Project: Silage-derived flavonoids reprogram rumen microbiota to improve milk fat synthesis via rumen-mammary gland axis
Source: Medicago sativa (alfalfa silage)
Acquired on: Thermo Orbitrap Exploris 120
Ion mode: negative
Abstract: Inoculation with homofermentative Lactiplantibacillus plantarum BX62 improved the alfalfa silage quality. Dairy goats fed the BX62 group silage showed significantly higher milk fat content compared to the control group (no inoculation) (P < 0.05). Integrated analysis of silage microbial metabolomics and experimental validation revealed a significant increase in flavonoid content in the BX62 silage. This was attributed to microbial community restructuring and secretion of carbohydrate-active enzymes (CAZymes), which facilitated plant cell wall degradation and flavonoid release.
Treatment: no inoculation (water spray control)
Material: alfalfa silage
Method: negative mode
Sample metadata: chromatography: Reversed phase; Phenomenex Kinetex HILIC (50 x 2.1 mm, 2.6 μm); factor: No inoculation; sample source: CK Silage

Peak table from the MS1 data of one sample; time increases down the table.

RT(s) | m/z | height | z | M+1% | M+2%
41 | 341.086 | 1.4e6 | - | - | -
41 | 353.098 | 3.5e6 | 1 | 17 | -
41 | 313.055 | 1.2e6 | - | - | -
41 | 386.999 | 1.2e6 | - | - | -
41 | 277.118 | 3.0e6 | - | - | -
41 | 221.102 | 2.1e6 | - | - | -
41 | 115.040 | 1.0e6 | - | - | -
42 | 340.102 | 2.8e6 | 1 | 16 | -
43 | 302.134 | 2.8e6 | 1 | 9 | -
43 | 343.069 | 1.9e6 | 1 | 15 | -
43 | 321.071 | 2.2e6 | 1 | 17 | -
43 | 237.079 | 1.2e6 | - | - | -
44 | 175.097 | 1.4e6 | - | - | -
44 | 291.097 | 4.3e6 | 1 | 17 | -
44 | 149.027 | 1.8e6 | - | - | -
45 | 261.006 | 1.0e6 | - | - | -
45 | 220.064 | 1.5e6 | - | - | -
45 | 356.145 | 1.4e6 | - | - | -
45 | 279.083 | 1.4e6 | - | - | -
46 | 287.066 | 2.0e6 | 1 | 14 | -
46 | 138.019 | 1.0e6 | - | - | -
46 | 359.060 | 1.1e6 | 1 | 20 | -
46 | 275.124 | 9.3e5 | - | - | -
47 | 222.076 | 3.0e6 | - | - | -
47 | 202.977 | 1.1e6 | - | - | -
47 | 325.195 | 1.0e6 | - | - | -
49 | 353.086 | 1.3e6 | 1 | 16 | -
49 | 229.071 | 1.1e6 | - | - | -
49 | 307.056 | 9.7e5 | 1 | 16 | -
50 | 355.065 | 2.4e6 | - | - | -
50 | 248.059 | 2.8e6 | - | - | -
50 | 230.048 | 1.6e6 | - | - | -
51 | 184.061 | 3.1e6 | 1 | 10 | 7
51 | 243.170 | 1.2e6 | - | - | -
51 | 152.011 | 2.6e6 | - | - | -
51 | 238.069 | 1.2e6 | - | - | -
51 | 109.029 | 1.0e6 | - | - | -
52 | 374.170 | 1.5e6 | 1 | 29 | -
53 | 261.087 | 6.1e6 | 1 | 14 | -
53 | 221.102 | 1.9e6 | 1 | 10 | -
53 | 217.107 | 1.7e6 | 1 | 13 | -
53 | 195.065 | 1.6e6 | 1 | 10 | -
53 | 305.159 | 1.0e6 | 1 | 22 | -
53 | 303.118 | 1.5e6 | 1 | 16 | -
54 | 259.129 | 6.3e6 | 1 | 12 | -
54 | 280.081 | 1.1e6 | - | - | -
55 | 151.061 | 9.2e5 | - | - | -
56 | 357.084 | 2.6e6 | - | - | -
57 | 727.191 | 1.1e6 | - | - | -
57 | 169.013 | 3.5e6 | 1 | 10 | -
58 | 189.076 | 9.7e5 | - | - | -
59 | 397.160 | 1.7e6 | - | - | -
59 | 323.030 | 1.5e6 | 1 | 13 | -
59 | 116.050 | 9.3e5 | - | - | -
60 | 255.053 | 2.5e6 | - | - | -
60 | 453.210 | 2.0e6 | - | - | -
60 | 287.066 | 1.6e6 | 1 | 18 | -
60 | 205.088 | 1.2e6 | - | - | -
61 | 261.040 | 3.3e6 | - | - | -
61 | 655.224 | 1.6e6 | 1 | 42 | -
61 | 431.228 | 1.1e6 | 1 | 27 | -
61 | 239.058 | 1.6e6 | 1 | 14 | -
61 | 263.037 | 9.9e5 | - | - | -
61 | 521.124 | 2.8e6 | - | - | -
61 | 445.126 | 2.5e6 | - | - | -
61 | 204.079 | 1.7e6 | - | - | -
61 | 665.179 | 1.4e6 | 1 | 49 | 19
62 | 220.064 | 6.2e6 | - | - | -
62 | 487.111 | 9.6e5 | - | - | -
62 | 324.192 | 6.0e6 | - | - | -
62 | 293.113 | 5.0e6 | - | - | -
62 | 317.134 | 1.6e6 | 1 | 16 | -
64 | 315.095 | 3.0e6 | - | - | -
64 | 291.097 | 1.4e6 | 1 | 17 | -
64 | 285.084 | 1.9e6 | 1 | 15 | -
64 | 291.061 | 1.8e6 | 1 | 17 | -
65 | 307.102 | 2.6e6 | 1 | 13 | -
65 | 181.013 | 1.0e6 | - | - | -
65 | 198.032 | 2.6e6 | 1 | 12 | 33
65 | 388.171 | 1.1e6 | - | - | -
68 | 252.087 | 3.2e6 | - | - | -
68 | 211.060 | 2.6e6 | - | - | -
68 | 333.118 | 1.2e6 | 1 | 15 | -
69 | 89.021 | 1.2e6 | - | - | -
71 | 145.050 | 1.5e6 | - | - | -
72 | 265.032 | 9.8e5 | 1 | 14 | -
76 | 339.152 | 9.5e5 | 1 | 19 | -
77 | 161.081 | 1.6e6 | - | - | -
78 | 131.071 | 3.6e6 | - | - | -
78 | 201.037 | 2.3e6 | - | - | -
80 | 183.029 | 1.6e6 | 1 | 11 | -
84 | 174.001 | 1.4e6 | - | - | -
87 | 369.081 | 2.1e6 | 1 | 17 | -
92 | 129.055 | 7.2e6 | - | - | -
92 | 171.027 | 1.8e6 | - | - | -
92 | 263.139 | 1.4e6 | 1 | 16 | -
92 | 151.039 | 1.4e6 | - | - | -
95 | 141.016 | 4.3e6 | - | - | -
99 | 417.102 | 1.6e6 | - | - | -
100 | 141.016 | 4.1e6 | - | - | -
103 | 141.016 | 4.0e6 | - | - | -
104 | 109.029 | 2.4e6 | 1 | 7 | -
105 | 141.016 | 4.3e6 | - | - | -
111 | 141.016 | 4.5e6 | - | - | -
121 | 87.045 | 6.0e6 | 1 | 4 | -
130 | 141.016 | 4.6e6 | 1 | 5 | -
130 | 232.974 | 1.7e6 | - | - | -
130 | 146.965 | 1.2e6 | - | - | -
130 | 179.013 | 1.0e6 | - | - | -
130 | 150.055 | 9.4e5 | - | - | -
133 | 302.103 | 1.5e6 | - | - | -
134 | 123.045 | 1.2e6 | 1 | 8 | -
137 | 302.150 | 1.8e6 | 1 | 18 | -
138 | 258.037 | 1.5e6 | - | - | -
138 | 96.960 | 4.8e6 | - | - | -
139 | 138.055 | 2.8e6 | 1 | 7 | -
140 | 695.255 | 2.3e6 | 1 | 36 | 11
140 | 245.092 | 2.3e6 | - | - | -
140 | 355.066 | 1.3e6 | 1 | 17 | -
140 | 298.140 | 9.6e5 | - | - | -
140 | 227.053 | 2.4e6 | 1 | 9 | -
140 | 362.144 | 1.2e6 | - | - | -
140 | 363.034 | 9.4e5 | 1 | 20 | -
141 | 324.192 | 2.6e6 | 1 | 17 | -
141 | 257.063 | 1.2e6 | - | - | -
141 | 175.097 | 9.6e5 | - | - | -
141 | 313.089 | 1.1e6 | - | - | -
142 | 291.137 | 1.1e6 | 1 | 19 | -
142 | 406.164 | 3.0e6 | 1 | 16 | -
142 | 137.060 | 2.5e6 | 1 | 9 | -
142 | 272.113 | 1.1e6 | - | - | -
142 | 241.086 | 1.1e6 | 1 | 16 | -
143 | 369.081 | 6.2e6 | 1 | 16 | -
143 | 351.118 | 4.4e6 | 1 | 18 | -
143 | 391.149 | 3.3e6 | 1 | 22 | -
143 | 389.133 | 1.1e6 | - | - | -
143 | 203.055 | 1.2e6 | - | - | -
143 | 407.145 | 9.2e5 | - | - | -
144 | 281.053 | 1.6e6 | 1 | 14 | -
144 | 266.066 | 1.1e6 | - | - | -
145 | 439.159 | 4.7e6 | 1 | 24 | -
145 | 475.136 | 1.6e6 | 1 | 28 | 29
145 | 243.170 | 1.5e6 | - | - | -
145 | 502.155 | 1.1e6 | 1 | 28 | -
145 | 429.105 | 9.9e5 | 1 | 21 | -
145 | 252.087 | 3.5e6 | - | - | -
145 | 453.150 | 1.2e6 | 1 | 26 | -
146 | 695.255 | 3.2e6 | 1 | 39 | 8
146 | 271.096 | 2.7e6 | 1 | 20 | -
146 | 359.100 | 2.0e6 | 1 | 15 | -
146 | 393.129 | 1.8e6 | 1 | 19 | -
146 | 277.155 | 9.5e5 | - | - | -
146 | 319.118 | 6.0e6 | 1 | 19 | -
146 | 538.118 | 1.3e6 | 1 | 25 | -
146 | 143.071 | 9.7e5 | - | - | -
146 | 544.192 | 9.5e5 | 1 | 30 | -
146 | 293.099 | 9.1e5 | - | - | -
147 | 93.034 | 6.4e6 | 1 | 7 | -
147 | 261.087 | 5.9e6 | 1 | 14 | -
147 | 301.139 | 1.8e6 | - | - | -
147 | 178.050 | 1.1e6 | - | - | -
148 | 223.135 | 4.4e6 | 1 | 12 | -
148 | 121.029 | 1.7e6 | - | - | -
148 | 286.130 | 1.2e6 | - | - | -
148 | 305.159 | 1.0e6 | - | - | -
148 | 283.045 | 9.1e5 | - | - | -
148 | 531.206 | 2.0e6 | 1 | 26 | -
148 | 215.011 | 1.6e6 | - | - | -
148 | 307.056 | 1.1e6 | - | - | -
149 | 491.139 | 6.5e6 | 1 | 20 | 4
149 | 293.123 | 1.8e6 | 1 | 14 | -
149 | 189.076 | 1.5e6 | - | - | -
149 | 197.081 | 3.1e6 | 1 | 13 | -
149 | 711.249 | 2.6e6 | 1 | 43 | 12
149 | 107.050 | 1.5e6 | - | - | -
149 | 303.180 | 1.5e6 | - | - | -
149 | 189.112 | 1.0e6 | - | - | -
150 | 151.039 | 3.6e6 | 1 | 10 | -
150 | 319.129 | 1.8e6 | 1 | 22 | -
150 | 211.028 | 1.6e6 | - | - | -
150 | 274.038 | 1.4e6 | - | - | -
150 | 259.128 | 1.4e6 | - | - | -
150 | 335.076 | 1.3e6 | - | - | -
150 | 301.128 | 1.3e6 | - | - | -
150 | 277.082 | 2.5e6 | - | - | -
150 | 361.068 | 2.1e6 | - | - | -
150 | 388.087 | 1.4e6 | - | - | -
150 | 295.003 | 1.3e6 | - | - | -
150 | 415.123 | 9.1e5 | - | - | -
150 | 135.045 | 2.3e6 | - | - | -
150 | 529.058 | 1.3e6 | 1 | 28 | -
150 | 324.155 | 9.1e5 | - | - | -
151 | 130.998 | 7.2e6 | 1 | 4 | -
151 | 513.113 | 2.0e6 | - | - | -
151 | 178.087 | 1.8e6 | - | - | -
151 | 535.095 | 1.7e6 | - | - | -
151 | 407.133 | 6.1e6 | 1 | 22 | -
151 | 333.191 | 1.5e6 | - | - | -
152 | 103.003 | 4.6e6 | - | - | -
152 | 429.232 | 2.9e6 | 1 | 20 | -
152 | 307.102 | 2.3e6 | 1 | 16 | -
152 | 401.110 | 2.1e6 | 1 | 17 | -
152 | 561.144 | 1.8e6 | 1 | 28 | -
152 | 331.175 | 1.1e6 | - | - | -
152 | 87.008 | 4.3e6 | - | - | -
152 | 519.150 | 3.9e6 | 1 | 30 | -
152 | 563.160 | 3.3e6 | 1 | 30 | 9
152 | 431.118 | 2.3e6 | 1 | 22 | -
152 | 158.082 | 1.8e6 | - | - | -
152 | 541.132 | 1.2e6 | 1 | 37 | -
152 | 169.076 | 1.2e6 | - | - | -
152 | 171.092 | 2.7e6 | - | - | -
152 | 300.108 | 2.1e6 | - | - | -
152 | 360.128 | 2.0e6 | 1 | 15 | -
152 | 373.024 | 1.3e6 | - | - | -
152 | 501.197 | 1.2e6 | 1 | 28 | -
152 | 496.134 | 1.2e6 | - | - | -
153 | 236.092 | 1.4e6 | - | - | -
153 | 315.074 | 1.4e6 | - | - | -
154 | 341.086 | 3.5e6 | 1 | 14 | -
154 | 510.150 | 3.0e6 | 1 | 29 | -
154 | 797.332 | 2.6e6 | 1 | 46 | 12
154 | 537.253 | 1.8e6 | 1 | 23 | -
154 | 538.118 | 1.3e6 | 1 | 29 | -
154 | 295.045 | 1.2e6 | - | - | -
154 | 627.287 | 1.1e6 | - | - | -
154 | 597.274 | 7.4e6 | 1 | 31 | 7
154 | 333.108 | 7.2e6 | 1 | 19 | -
154 | 573.230 | 3.8e6 | 1 | 29 | 36
154 | 625.213 | 3.0e6 | 1 | 32 | -
154 | 791.295 | 1.7e6 | 1 | 41 | -
154 | 349.102 | 1.6e6 | - | - | -
154 | 278.066 | 1.4e6 | - | - | -
154 | 600.249 | 1.3e6 | 1 | 30 | -
154 | 774.316 | 1.2e6 | 1 | 35 | -
154 | 136.040 | 4.5e6 | - | - | -
154 | 271.108 | 1.8e6 | - | - | -
154 | 602.197 | 1.4e6 | - | - | -
154 | 788.332 | 1.3e6 | 1 | 50 | -
154 | 607.260 | 9.9e5 | 1 | 43 | -
155 | 365.133 | 6.9e6 | 1 | 18 | -
155 | 531.206 | 2.9e6 | 1 | 27 | -
155 | 451.180 | 2.0e6 | 1 | 23 | -
155 | 616.213 | 1.5e6 | 1 | 36 | -
155 | 538.238 | 1.5e6 | 1 | 33 | -
155 | 710.358 | 1.5e6 | 1 | 29 | -
155 | 439.159 | 1.3e6 | 1 | 29 | -
155 | 669.331 | 1.3e6 | - | - | -
155 | 473.259 | 3.9e6 | 1 | 26 | -
155 | 259.154 | 2.4e6 | - | - | -
155 | 211.060 | 1.4e6 | - | - | -
155 | 492.102 | 1.2e6 | - | - | -
155 | 246.097 | 9.9e5 | - | - | -
156 | 151.039 | 3.8e6 | 1 | 8 | -
156 | 297.133 | 3.3e6 | 1 | 16 | -
156 | 492.197 | 2.6e6 | 1 | 29 | -
156 | 304.175 | 1.6e6 | 1 | 19 | -
156 | 473.129 | 1.3e6 | - | - | -
156 | 361.102 | 1.2e6 | - | - | -
156 | 478.181 | 1.9e6 | 1 | 25 | -
156 | 414.223 | 1.3e6 | - | - | -
156 | 197.129 | 1.2e6 | - | - | -
156 | 247.154 | 1.1e6 | - | - | -
156 | 277.155 | 6.5e6 | 1 | 18 | -
156 | 287.149 | 5.7e6 | 1 | 15 | -
156 | 163.039 | 3.4e6 | - | - | -
156 | 251.055 | 3.0e6 | 1 | 13 | -
156 | 228.087 | 2.7e6 | 1 | 13 | -
156 | 316.165 | 1.7e6 | - | - | -
156 | 267.086 | 1.3e6 | - | - | -
156 | 271.038 | 1.1e6 | - | - | -
157 | 159.066 | 6.9e6 | 1 | 8 | -
157 | 195.065 | 5.0e6 | 1 | 12 | -
157 | 85.065 | 1.4e6 | - | - | -
157 | 472.228 | 1.3e6 | - | - | -
157 | 695.254 | 5.8e6 | 1 | 37 | 9
157 | 359.052 | 3.1e6 | 1 | 16 | 26
157 | 455.154 | 1.7e6 | 1 | 20 | -
157 | 413.107 | 1.6e6 | 1 | 24 | -
158 | 349.142 | 4.1e6 | 1 | 22 | -
158 | 371.097 | 3.7e6 | 1 | 14 | -
158 | 496.181 | 3.1e6 | 1 | 30 | 19
158 | 323.076 | 3.1e6 | 1 | 18 | -
158 | 386.071 | 1.9e6 | 1 | 21 | -
158 | 574.154 | 1.7e6 | 1 | 29 | -
158 | 349.128 | 1.4e6 | - | - | -
158 | 345.201 | 1.4e6 | - | - | -
158 | 313.139 | 1.4e6 | - | - | -
158 | 383.097 | 1.2e6 | - | - | -
158 | 560.139 | 1.2e6 | - | - | -
158 | 172.088 | 9.9e5 | - | - | -
158 | 517.285 | 3.5e6 | 1 | 21 | -
158 | 566.147 | 2.7e6 | 2 | 55 | -
158 | 335.206 | 9.2e5 | - | - | -
158 | 209.081 | 1.7e6 | - | - | -
158 | 152.011 | 1.6e6 | - | - | -
159 | 317.134 | 4.3e6 | 1 | 12 | -
159 | 216.123 | 2.1e6 | - | - | -
159 | 561.144 | 1.7e6 | - | - | -
159 | 428.097 | 1.4e6 | 1 | 31 | -
159 | 307.092 | 1.3e6 | - | - | -
159 | 412.232 | 1.1e6 | - | - | -
159 | 225.076 | 3.4e6 | 1 | 15 | -
159 | 203.092 | 2.2e6 | - | - | -
159 | 239.128 | 1.3e6 | - | - | -
160 | 325.092 | 5.5e6 | 1 | 16 | 10
160 | 182.021 | 2.3e6 | - | - | -
160 | 211.097 | 1.9e6 | - | - | -
160 | 308.076 | 1.5e6 | - | - | -
160 | 365.053 | 6.4e6 | 1 | 16 | -
160 | 229.097 | 3.5e6 | - | - | -
160 | 244.027 | 3.1e6 | - | - | -
160 | 303.155 | 3.0e6 | 1 | 12 | -
160 | 145.086 | 2.5e6 | - | - | -
160 | 260.113 | 2.3e6 | - | - | -
160 | 179.055 | 2.3e6 | - | - | -
160 | 411.106 | 1.8e6 | - | - | -
160 | 406.164 | 1.7e6 | - | - | -
160 | 303.144 | 1.6e6 | - | - | -
160 | 515.190 | 1.5e6 | - | - | -
160 | 687.286 | 1.2e6 | 1 | 43 | -
160 | 573.181 | 1.1e6 | - | - | -
160 | 405.223 | 1.1e6 | - | - | -
160 | 769.202 | 1.1e6 | 2 | 79 | -
160 | 435.128 | 3.6e6 | 1 | 25 | -
160 | 561.311 | 2.3e6 | 1 | 28 | -
160 | 578.149 | 1.9e6 | - | - | -
160 | 375.130 | 1.9e6 | - | - | -
160 | 503.138 | 1.8e6 | - | - | -
160 | 612.192 | 1.5e6 | - | - | -
160 | 485.164 | 1.5e6 | - | - | -
160 | 435.150 | 1.3e6 | - | - | -
160 | 507.205 | 9.9e5 | - | - | -
160 | 205.035 | 9.8e5 | - | - | -
160 | 606.240 | 9.2e5 | - | - | -
161 | 389.063 | 6.2e6 | 1 | 17 | 31
161 | 722.358 | 4.2e6 | 1 | 39 | -
161 | 353.086 | 4.1e6 | - | - | -
161 | 651.321 | 4.1e6 | 1 | 41 | -
161 | 416.082 | 3.4e6 | 1 | 16 | -
161 | 351.129 | 2.7e6 | 1 | 18 | -
161 | 193.050 | 2.4e6 | - | - | -
161 | 443.118 | 2.3e6 | 1 | 21 | -
161 | 313.128 | 2.3e6 | - | - | -
161 | 717.295 | 1.8e6 | 1 | 41 | -
161 | 626.208 | 1.7e6 | 1 | 29 | -
161 | 565.154 | 1.6e6 | - | - | -
161 | 847.320 | 1.5e6 | 1 | 41 | -
161 | 584.196 | 1.4e6 | - | - | -
161 | 590.150 | 1.4e6 | - | - | -
161 | 556.200 | 1.4e6 | - | - | -
161 | 379.068 | 1.1e6 | - | - | -
161 | 657.274 | 9.6e5 | - | - | -
161 | 582.238 | 6.3e6 | 1 | 26 | -
161 | 609.274 | 5.4e6 | 1 | 32 | -
161 | 526.192 | 2.7e6 | 1 | 27 | -
161 | 285.144 | 1.6e6 | - | - | -
161 | 775.373 | 1.6e6 | 1 | 43 | -
161 | 617.210 | 1.5e6 | - | - | -
161 | 773.285 | 1.2e6 | 1 | 42 | -
161 | 547.165 | 1.0e6 | - | - | -
162 | 750.353 | 7.1e6 | 1 | 40 | 12
162 | 807.316 | 2.9e6 | 1 | 46 | -
162 | 604.165 | 2.8e6 | 1 | 38 | -
162 | 465.159 | 1.3e6 | - | - | -
162 | 391.137 | 1.1e6 | - | - | -
162 | 486.233 | 1.1e6 | 1 | 40 | -
162 | 259.129 | 6.3e6 | 1 | 14 | -
162 | 331.150 | 6.0e6 | 1 | 15 | -
162 | 245.011 | 5.0e6 | 1 | 11 | -
162 | 506.201 | 2.7e6 | - | - | -
162 | 283.154 | 2.0e6 | - | - | -
162 | 397.186 | 1.8e6 | 1 | 28 | -
162 | 518.177 | 1.3e6 | - | - | -
162 | 467.166 | 4.9e6 | 1 | 22 | -
162 | 538.145 | 3.3e6 | 1 | 31 | -
162 | 433.217 | 1.8e6 | - | - | -
162 | 711.306 | 1.8e6 | 1 | 54 | -
162 | 605.337 | 1.3e6 | - | - | -
162 | 510.208 | 1.1e6 | - | - | -
162 | 562.153 | 9.2e5 | - | - | -
163 | 487.134 | 7.1e6 | 1 | 28 | 8
163 | 219.065 | 1.9e6 | - | - | -
163 | 453.187 | 1.9e6 | - | - | -
163 | 523.131 | 1.6e6 | 1 | 40 | -
163 | 375.212 | 1.6e6 | - | - | -
163 | 189.055 | 1.4e6 | - | - | -
163 | 375.143 | 3.8e6 | 1 | 25 | -
163 | 588.300 | 1.8e6 | 1 | 37 | -
163 | 673.261 | 1.3e6 | - | - | -
164 | 421.079 | 7.4e6 | 1 | 16 | -
164 | 369.081 | 5.1e6 | 1 | 15 | -
164 | 622.248 | 3.5e6 | 1 | 41 | -
164 | 273.144 | 3.1e6 | 1 | 12 | -
164 | 207.079 | 1.3e6 | - | - | -
164 | 548.249 | 9.4e5 | - | - | -
164 | 345.201 | 5.5e6 | 1 | 19 | -
164 | 616.295 | 5.0e6 | 1 | 29 | -
164 | 448.181 | 4.0e6 | 1 | 22 | -
164 | 522.123 | 3.2e6 | - | - | -
